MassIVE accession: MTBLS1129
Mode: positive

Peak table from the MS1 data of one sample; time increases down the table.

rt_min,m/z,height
4.68,759.574,2.6e3
4.68,216.950,2.1e3
4.69,256.954,3.6e3
4.69,125.086,3.3e3
4.69,278.024,3.7e3
4.69,289.184,2.5e3
4.69,191.938,2.1e3
4.70,126.996,5.8e3
4.70,282.903,3.5e3
4.70,247.894,2.6e3
4.70,126.991,5.8e3
4.70,605.544,4.2e3
4.70,808.578,2.0e3
4.71,786.591,3.5e3
4.71,225.195,5.1e3
4.71,219.899,3.8e3
4.72,226.215,3.1e3
4.72,247.891,2.6e3
4.72,414.753,2.1e3
4.73,292.150,5.4e3
4.73,245.917,2.6e3
4.73,233.077,2.6e3
4.73,125.082,3.2e3
4.74,176.555,5.0e3
4.74,195.969,2.3e3
4.75,272.936,8.4e3
4.75,255.013,5.2e3
4.75,219.896,3.8e3
4.75,788.619,2.5e3
4.75,165.989,2.4e3
4.75,262.047,2.3e3
4.75,236.070,2.7e3
4.75,239.035,2.4e3
4.75,400.268,2.1e3
4.76,147.035,7.2e3
4.76,261.107,4.4e3
4.76,168.565,3.0e3
4.76,790.549,2.5e3
4.76,156.542,2.4e3
4.76,761.592,3.6e3
4.76,159.560,2.6e3
4.76,703.572,2.5e3
4.77,758.560,4.5e3
4.77,216.089,2.8e3
4.77,782.558,2.6e3
4.77,216.947,2.1e3
4.77,359.290,4.2e3
4.77,206.190,4.1e3
4.77,398.762,2.6e3
4.77,257.975,2.4e3
4.78,603.532,2.9e3
4.78,215.927,2.4e3
4.78,165.985,2.4e3
4.79,141.983,6.1e3
4.79,290.945,3.7e3
4.79,217.104,3.2e3
4.79,752.554,2.0e3
4.80,221.023,2.3e3
4.80,245.910,2.7e3
4.80,249.918,2.5e3
4.80,371.265,2.1e3
4.81,278.027,3.9e3
4.81,603.540,2.8e3
4.82,605.552,4.4e3
4.82,400.275,2.1e3
4.82,287.055,2.0e3
4.82,758.571,5.7e3
4.82,788.606,2.4e3
4.82,247.891,2.2e3
4.83,218.151,7.5e3
4.83,302.929,2.5e3
4.84,261.110,3.7e3
4.85,125.083,3.3e3
4.86,126.995,6.3e3
4.86,343.293,2.4e3
4.86,240.232,2.1e3
4.87,255.157,6.0e3
4.87,255.010,4.6e3
4.87,371.268,2.5e3
4.87,221.020,2.2e3
4.87,414.759,2.2e3
4.87,70.012,2.0e3
4.87,125.085,3.9e3
4.87,241.976,3.8e3
4.87,215.927,2.6e3
4.87,752.552,2.5e3
4.87,232.207,2.0e3
4.88,289.922,2.5e3
4.88,703.575,2.2e3
4.89,217.104,3.3e3
4.89,257.975,2.3e3
4.89,256.263,2.1e3
4.89,786.595,3.9e3
4.90,171.137,5.6e3
4.90,233.077,2.5e3
4.90,189.961,2.3e3
4.91,169.977,3.4e3
4.91,758.568,5.6e3
4.91,282.903,3.4e3
4.91,247.894,2.6e3
